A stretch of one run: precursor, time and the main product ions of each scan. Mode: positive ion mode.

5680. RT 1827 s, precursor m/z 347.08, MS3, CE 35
# peak_mz,Rel. Int.
92.565,2
115.022,20
218.079,3
218.742,2
246.149,6
266.261,3
283.772,29
293.173,4
298.266,9
308.930,65
309.551,10
312.925,6
316.062,53
317.673,32
323.372,56
324.215,38
325.571,36
330.836,27
332.097,88
332.787,3
335.167,27
341.265,100

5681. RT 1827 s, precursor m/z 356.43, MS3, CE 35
# peak_mz,Rel. Int.
168.986,3
217.176,3
245.071,3
283.226,2
303.679,2
312.799,6
316.885,5
325.469,2
326.763,5
331.087,62
332.687,69
333.473,5
334.187,6
338.881,7
340.314,53
340.941,52
347.045,100
347.885,5
350.405,8

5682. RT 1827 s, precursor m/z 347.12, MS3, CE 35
# peak_mz,Rel. Int.
114.974,12
173.148,5
208.646,5
245.123,5
279.140,6
283.745,18
293.046,5
298.514,4
303.249,5
307.261,14
308.826,51
309.456,16
315.925,54
317.675,8
323.297,14
324.164,25
325.482,23
331.209,33
331.982,53
332.782,16
335.694,8
341.278,100

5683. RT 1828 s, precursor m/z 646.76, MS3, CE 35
# peak_mz,Rel. Int.
226.124,19
373.312,7
416.394,8
449.730,7
461.035,12
470.361,10
498.486,21
499.455,12
500.169,7
547.519,10
562.306,100
562.947,26
563.599,13
569.615,12
582.473,49
583.135,47
601.469,6
611.153,12
628.921,4
636.391,7
637.363,20
638.398,7

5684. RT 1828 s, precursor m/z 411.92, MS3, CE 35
# peak_mz,Rel. Int.
226.175,5
231.121,5
246.359,5
266.569,4
279.108,2
292.653,3
294.046,3
311.013,2
327.756,17
337.189,4
347.126,9
367.529,3
371.488,3
374.120,7
376.250,65
376.997,5
381.571,3
387.913,34
388.738,4
389.468,2
398.026,4
403.056,100

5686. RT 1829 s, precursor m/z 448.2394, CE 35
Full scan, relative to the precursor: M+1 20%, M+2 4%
# peak_mz,Rel. Int.
195.000,7
213.077,2
230.051,65
317.128,17
412.205,5
413.304,5
430.219,100
431.302,8

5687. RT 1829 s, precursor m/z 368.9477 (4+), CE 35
# peak_mz,Rel. Int.
340.352,3
347.097,43
356.403,100
357.162,3
407.305,28
408.319,5
485.531,5
534.018,3

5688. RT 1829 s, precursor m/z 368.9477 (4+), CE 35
# peak_mz,Rel. Int.
331.038,4
347.121,39
356.430,100
407.273,22
408.379,5
485.509,5
534.114,2

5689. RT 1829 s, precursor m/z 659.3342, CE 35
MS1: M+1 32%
# peak_mz,Rel. Int.
243.023,11
339.176,12
356.298,9
367.157,18
373.137,11
384.188,19
390.275,30
478.203,49
484.349,13
489.276,11
494.123,12
495.247,74
511.750,12
512.351,52
526.397,9
546.249,10
597.250,10
607.440,12
624.335,18
625.314,25
641.288,35
642.341,100

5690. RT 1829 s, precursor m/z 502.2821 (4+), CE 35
# peak_mz,Rel. Int.
245.115,7
578.987,2
588.361,100
1954.272,4
1983.409,4

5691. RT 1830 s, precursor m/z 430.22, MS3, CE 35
# peak_mz,Rel. Int.
169.094,4
195.103,3
201.167,10
212.513,4
213.161,40
219.120,2
230.162,70
238.209,3
255.187,4
269.138,14
282.067,74
299.140,91
368.691,7
369.367,9
370.325,4
386.328,7
395.312,16
412.245,24
413.298,100

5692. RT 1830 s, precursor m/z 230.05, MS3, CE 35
# peak_mz,Rel. Int.
73.950,13
83.824,2
118.990,7
128.990,3
186.065,5
195.059,35
202.145,4
212.103,100
213.112,85

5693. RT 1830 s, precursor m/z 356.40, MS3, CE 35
# peak_mz,Rel. Int.
245.115,2
283.315,2
300.331,3
304.100,3
312.622,10
316.673,7
324.327,4
326.635,10
331.030,66
332.662,76
333.492,3
334.213,8
334.854,4
338.844,10
340.431,80
341.404,4
347.017,100
350.315,8

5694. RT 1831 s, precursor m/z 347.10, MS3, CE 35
# peak_mz,Rel. Int.
115.084,8
120.057,4
140.947,4
168.937,3
218.161,6
246.889,4
254.180,4
298.004,9
307.120,5
309.090,77
310.786,3
311.532,10
316.011,28
317.703,9
323.587,63
324.408,5
331.086,59
332.110,90
332.792,4
334.930,7
335.661,20
341.300,100

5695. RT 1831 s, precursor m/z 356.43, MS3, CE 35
# peak_mz,Rel. Int.
169.039,4
218.157,2
245.104,4
312.352,3
313.199,4
316.573,2
323.946,5
326.647,3
331.126,56
332.537,44
333.170,25
334.535,6
338.805,8
340.483,86
347.092,100
350.320,9

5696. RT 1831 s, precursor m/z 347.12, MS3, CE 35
# peak_mz,Rel. Int.
114.902,7
169.069,4
188.453,3
258.898,4
283.537,11
292.892,4
298.292,4
303.401,4
309.027,100
315.973,39
316.612,5
317.725,12
323.261,44
323.980,20
325.496,4
326.357,5
331.128,21
332.176,81
334.333,3
335.254,7
336.027,4
341.278,77

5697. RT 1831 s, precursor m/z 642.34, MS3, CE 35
# peak_mz,Rel. Int.
325.543,30
355.412,70
373.177,51
409.372,24
413.127,32
437.247,36
451.064,54
455.391,43
466.289,28
472.141,83
495.315,40
508.444,44
512.223,67
526.179,100
529.410,54
531.554,25
579.343,47
580.293,29
597.322,47
607.485,79
624.453,92
625.526,81

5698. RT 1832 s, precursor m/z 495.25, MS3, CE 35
# peak_mz,Rel. Int.
206.915,5
214.146,3
271.268,5
300.516,3
310.834,3
322.182,12
325.103,5
339.082,24
353.199,3
367.078,21
380.314,3
381.171,10
382.189,3
384.206,6
396.140,19
408.262,7
434.603,3
450.410,9
452.257,2
467.440,32
477.638,17
478.327,100

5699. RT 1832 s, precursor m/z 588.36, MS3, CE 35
# peak_mz,Rel. Int.
226.173,31
365.408,25
501.479,10
506.682,9
512.205,10
513.338,48
519.414,37
520.496,9
531.537,22
533.479,9
539.471,25
544.732,12
545.612,23
550.329,26
551.436,37
556.207,25
567.017,9
573.330,33
576.522,100
577.232,13
578.717,59
579.359,93

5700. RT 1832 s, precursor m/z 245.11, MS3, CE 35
# peak_mz,Rel. Int.
70.000,4
116.179,4
129.796,5
147.856,53
227.055,100

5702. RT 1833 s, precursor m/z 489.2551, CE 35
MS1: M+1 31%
# peak_mz,Rel. Int.
148.054,15
215.193,4
225.011,5
229.033,4
243.008,30
244.146,4
246.191,5
247.116,100
260.230,3
277.193,2
295.975,14
297.130,5
324.123,62
342.078,73
358.046,3
359.192,2
443.771,3
453.198,6
455.401,3
471.121,32
472.224,25

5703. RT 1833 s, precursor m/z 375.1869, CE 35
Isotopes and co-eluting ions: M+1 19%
# peak_mz,Rel. Int.
216.092,5
226.047,13
244.002,100
339.218,3
340.185,3
357.144,26
358.185,17

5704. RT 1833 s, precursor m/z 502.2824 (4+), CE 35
# peak_mz,Rel. Int.
245.190,5
389.412,3
578.977,3
588.294,100
588.945,2
1965.505,2
1969.599,2

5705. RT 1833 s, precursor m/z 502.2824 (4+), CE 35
# peak_mz,Rel. Int.
245.177,6
389.337,3
579.124,3
588.380,100
1922.794,3
1950.452,3
1966.927,2
1988.777,2
1990.515,3
1997.495,4

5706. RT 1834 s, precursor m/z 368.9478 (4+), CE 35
# peak_mz,Rel. Int.
331.168,3
340.495,2
347.043,40
356.386,100
357.271,3
407.292,29
408.304,4
485.564,4
533.938,3

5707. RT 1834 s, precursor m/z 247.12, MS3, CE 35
# peak_mz,Rel. Int.
129.961,3
147.987,100
229.071,17

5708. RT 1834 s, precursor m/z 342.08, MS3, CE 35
# peak_mz,Rel. Int.
215.193,5
228.986,3
243.052,100
296.249,31
297.242,19
313.745,8
324.147,86
324.845,4

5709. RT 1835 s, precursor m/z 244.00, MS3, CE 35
# peak_mz,Rel. Int.
216.029,36
226.019,100
226.938,6

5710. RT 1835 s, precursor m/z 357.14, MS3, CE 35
# peak_mz,Rel. Int.
132.039,8
198.220,11
226.053,23
244.146,6
294.000,3
298.211,4
311.051,3
312.151,3
321.070,2
322.092,20
339.181,100
340.189,50

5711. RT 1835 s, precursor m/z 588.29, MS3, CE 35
# peak_mz,Rel. Int.
226.070,29
365.521,16
488.658,9
500.734,13
504.128,8
507.177,23
513.199,32
519.559,53
525.889,10
531.585,16
539.169,25
545.253,19
550.154,19
551.170,67
555.815,13
562.187,11
567.621,10
568.723,7
573.211,36
576.544,100
577.264,16
578.917,94

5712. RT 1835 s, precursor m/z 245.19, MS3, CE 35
# peak_mz,Rel. Int.
69.867,19
83.854,11
148.055,57
227.110,100

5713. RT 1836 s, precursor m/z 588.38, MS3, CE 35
# peak_mz,Rel. Int.
226.180,22
365.479,14
500.747,7
502.571,12
507.112,11
512.543,13
513.170,34
519.413,33
520.233,8
531.807,16
539.303,36
545.645,13
546.462,8
549.976,22
550.654,21
551.333,38
556.015,30
573.085,20
573.843,9
576.654,82
578.950,100
579.645,12

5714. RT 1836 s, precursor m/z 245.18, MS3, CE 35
# peak_mz,Rel. Int.
70.199,5
148.032,100
164.933,15
217.131,4
227.126,98

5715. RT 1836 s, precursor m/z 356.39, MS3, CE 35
# peak_mz,Rel. Int.
245.085,3
283.269,3
311.922,2
313.109,3
316.604,3
331.084,69
332.740,64
334.505,10
338.794,12
340.427,94
341.332,7
344.122,2
347.007,100
347.757,3
350.331,6

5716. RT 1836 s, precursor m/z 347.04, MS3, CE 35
# peak_mz,Rel. Int.
115.040,11
117.100,4
142.057,2
195.148,5
246.161,10
281.935,10
297.308,3
307.342,19
309.014,2
316.077,35
317.895,27
323.465,88
331.115,35
332.090,85
332.836,8
335.275,13
341.292,100

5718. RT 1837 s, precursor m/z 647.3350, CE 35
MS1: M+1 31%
# peak_mz,Rel. Int.
230.117,4
329.297,2
347.190,6
394.314,5
411.243,14
412.305,3
429.166,17
430.250,11
448.286,27
480.284,3
481.209,4
498.294,18
499.298,3
516.217,44
594.334,3
611.328,15
612.427,8
629.370,100
630.343,9

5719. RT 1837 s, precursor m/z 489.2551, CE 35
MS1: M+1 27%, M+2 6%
# peak_mz,Rel. Int.
147.931,14
215.147,3
225.060,4
229.057,4
243.004,26
244.112,4
247.062,100
296.149,12
297.127,2
314.191,2
324.146,53
342.187,74
453.276,6
455.666,7
471.043,35
472.190,11

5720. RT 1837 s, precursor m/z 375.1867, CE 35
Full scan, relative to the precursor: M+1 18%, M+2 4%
# peak_mz,Rel. Int.
216.022,5
226.042,14
244.016,100
339.165,2
340.174,2
357.188,25
358.157,21

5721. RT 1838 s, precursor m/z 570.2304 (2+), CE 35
# peak_mz,Rel. Int.
446.892,3
452.387,2
486.916,3
512.318,8
512.932,5
521.485,100
561.472,10

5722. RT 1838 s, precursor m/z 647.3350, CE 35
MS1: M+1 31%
# peak_mz,Rel. Int.
230.085,4
347.204,5
394.260,3
411.289,14
412.318,4
429.295,14
430.305,13
431.268,3
448.269,25
449.263,5
481.305,4
498.286,16
499.286,8
516.262,42
517.266,7
594.348,3
611.391,13
612.354,14
613.438,3
629.403,100
630.359,41
631.360,3

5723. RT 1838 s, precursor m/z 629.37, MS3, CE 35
# peak_mz,Rel. Int.
230.051,5
266.081,10
299.173,7
301.098,5
329.327,8
347.361,12
394.239,9
411.231,10
412.399,5
413.306,7
430.380,100
452.225,5
480.319,21
481.305,10
498.296,20
501.401,5
576.285,8
585.414,11
594.339,32
595.306,7
611.458,96
612.482,40

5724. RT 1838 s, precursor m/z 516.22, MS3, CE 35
# peak_mz,Rel. Int.
216.071,3
230.090,4
256.201,4
299.253,2
300.197,7
317.155,29
352.289,2
370.211,4
371.289,4
388.150,5
405.427,2
454.212,3
463.400,4
481.214,19
498.299,100
499.348,18

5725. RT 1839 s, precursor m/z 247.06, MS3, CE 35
# peak_mz,Rel. Int.
130.074,2
147.939,100
229.047,11

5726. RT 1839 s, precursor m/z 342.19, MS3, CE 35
# peak_mz,Rel. Int.
135.291,3
243.112,100
296.111,13
297.158,22
313.791,4
324.161,88

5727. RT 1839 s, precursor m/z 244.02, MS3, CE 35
# peak_mz,Rel. Int.
216.129,35
226.056,100
227.092,5

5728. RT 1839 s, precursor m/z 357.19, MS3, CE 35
# peak_mz,Rel. Int.
132.066,10
198.177,11
226.076,28
244.131,15
270.209,3
294.088,8
298.348,11
322.223,18
339.232,100
340.196,54

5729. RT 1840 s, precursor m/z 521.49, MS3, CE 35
# peak_mz,Rel. Int.
237.057,2
270.221,3
386.788,4
389.255,11
403.408,28
412.313,4
424.002,4
432.792,6
437.902,9
446.975,25
455.855,21
456.550,5
503.574,7
507.213,3
512.504,100

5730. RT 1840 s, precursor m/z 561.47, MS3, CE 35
# peak_mz,Rel. Int.
442.291,3
495.822,2
503.378,5
512.432,100
552.266,6

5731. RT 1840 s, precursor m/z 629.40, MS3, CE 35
# peak_mz,Rel. Int.
222.094,4
266.076,11
282.221,4
299.327,5
312.269,4
329.224,10
347.304,9
370.275,7
394.145,4
411.400,8
412.321,8
413.211,10
430.268,100
480.265,19
481.367,10
498.345,20
576.334,3
585.457,8
593.226,4
594.384,28
611.362,96
612.476,47

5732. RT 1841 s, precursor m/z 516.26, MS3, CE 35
# peak_mz,Rel. Int.
216.148,3
230.191,3
299.159,3
300.105,7
317.168,31
340.213,3
370.247,8
387.671,2
388.368,12
453.311,2
454.302,5
480.340,5
481.330,21
498.272,100
499.354,23

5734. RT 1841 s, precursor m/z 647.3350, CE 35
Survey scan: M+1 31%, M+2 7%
# peak_mz,Rel. Int.
230.141,4
317.145,2
329.248,2
347.242,4
394.330,3
411.201,12
429.141,16
430.280,10
448.232,25
480.288,4
481.350,4
498.294,19
499.308,4
516.339,41
585.573,2
593.317,3
594.400,3
611.364,15
612.409,8
629.347,100
630.328,8

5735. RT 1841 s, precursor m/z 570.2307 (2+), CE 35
# peak_mz,Rel. Int.
446.944,2
452.345,2
486.999,4
495.805,2
512.527,14
521.475,100
561.421,11

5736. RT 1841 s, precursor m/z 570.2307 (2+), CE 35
# peak_mz,Rel. Int.
452.412,3
486.889,2
495.981,3
512.536,12
521.508,100
522.399,8
561.528,12

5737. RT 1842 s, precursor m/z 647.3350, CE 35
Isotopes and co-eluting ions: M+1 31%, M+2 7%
# peak_mz,Rel. Int.
230.074,4
347.283,5
394.346,3
411.220,12
412.317,6
429.163,17
430.264,15
431.366,5
448.231,26
449.319,11
481.223,5
498.302,17
499.313,13
516.264,40
517.380,18
594.376,5
611.395,11
612.346,14
613.422,5
629.371,100
630.399,66
631.305,6

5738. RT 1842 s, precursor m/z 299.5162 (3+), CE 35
# peak_mz,Rel. Int.
226.207,33
244.207,7
249.131,9
263.032,2
318.780,3
327.415,29
336.281,100
372.423,6

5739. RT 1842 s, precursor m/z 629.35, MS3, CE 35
# peak_mz,Rel. Int.
222.119,6
265.589,9
301.170,4
312.153,5
329.275,11
347.272,12
370.272,7
394.404,5
411.423,7
412.272,8
413.269,13
429.783,12
430.409,100
463.296,6
480.260,23
481.337,10
498.290,23
585.208,9
593.482,9
594.415,22
611.320,95
612.453,47

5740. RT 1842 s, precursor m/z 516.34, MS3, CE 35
# peak_mz,Rel. Int.
216.139,6
299.174,5
300.196,7
317.233,28
358.305,2
370.273,11
388.218,8
454.428,2
464.185,3
480.255,3
481.230,29
482.099,2
498.346,100
499.358,15

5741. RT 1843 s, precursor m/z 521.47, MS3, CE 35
# peak_mz,Rel. Int.
236.981,3
270.134,2
377.529,2
389.348,15
403.285,21
403.939,6
412.378,2
423.896,2
432.840,5
438.059,10
446.989,30
455.978,24
456.883,2
498.266,2
503.385,4
503.990,3
506.769,3
507.634,4
512.475,100

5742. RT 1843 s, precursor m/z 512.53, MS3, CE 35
# peak_mz,Rel. Int.
224.304,3
252.139,3
270.186,4
356.125,9
377.844,11
403.428,9
433.520,4
434.663,4
438.415,14
446.811,100
447.576,44
468.755,5
469.417,4
474.451,5
488.249,4
489.246,14
490.102,11
491.699,4
494.940,4
498.770,13
503.596,78
504.472,9

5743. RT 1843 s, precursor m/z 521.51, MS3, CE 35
# peak_mz,Rel. Int.
270.189,3
389.203,9
389.876,3
403.252,19
403.873,7
412.282,3
432.986,5
437.978,6
447.026,25
456.044,24
464.881,3
503.616,8
504.412,3
507.237,3
512.541,100
513.518,3

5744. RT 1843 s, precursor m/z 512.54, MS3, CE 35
# peak_mz,Rel. Int.
313.686,7
337.158,7
356.138,12
377.780,29
378.382,5
380.370,6
415.746,7
418.383,7
423.795,5
433.498,11
438.015,39
446.960,100
447.891,17
451.872,10
453.385,6
456.101,11
465.639,5
489.737,32
496.869,7
498.372,23
503.656,48
504.517,23

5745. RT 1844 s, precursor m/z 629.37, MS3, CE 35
# peak_mz,Rel. Int.
213.086,4
265.958,5
282.207,6
329.222,9
347.138,7
370.184,10
411.321,10
412.862,11
413.488,4
429.707,7
430.415,89
480.256,18
481.310,6
484.192,5
498.280,35
567.536,5
576.385,3
585.319,12
593.228,7
594.441,14
611.435,100
612.519,42

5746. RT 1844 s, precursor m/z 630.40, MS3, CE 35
# peak_mz,Rel. Int.
266.110,6
330.321,7
347.266,6
371.403,5
394.295,5
411.317,5
412.268,9
413.441,11
414.415,6
430.294,32
431.353,55
480.296,5
481.268,22
482.432,7
498.362,5
499.399,18
577.314,5
594.323,13
595.392,34
611.277,9
612.346,100
613.393,42

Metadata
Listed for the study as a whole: food metagenome, blank sample
Mass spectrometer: LTQ-FT (Thermo Fisher Scientific)
This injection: organism: food metagenome; food: Cheeses (processed)
Dataset: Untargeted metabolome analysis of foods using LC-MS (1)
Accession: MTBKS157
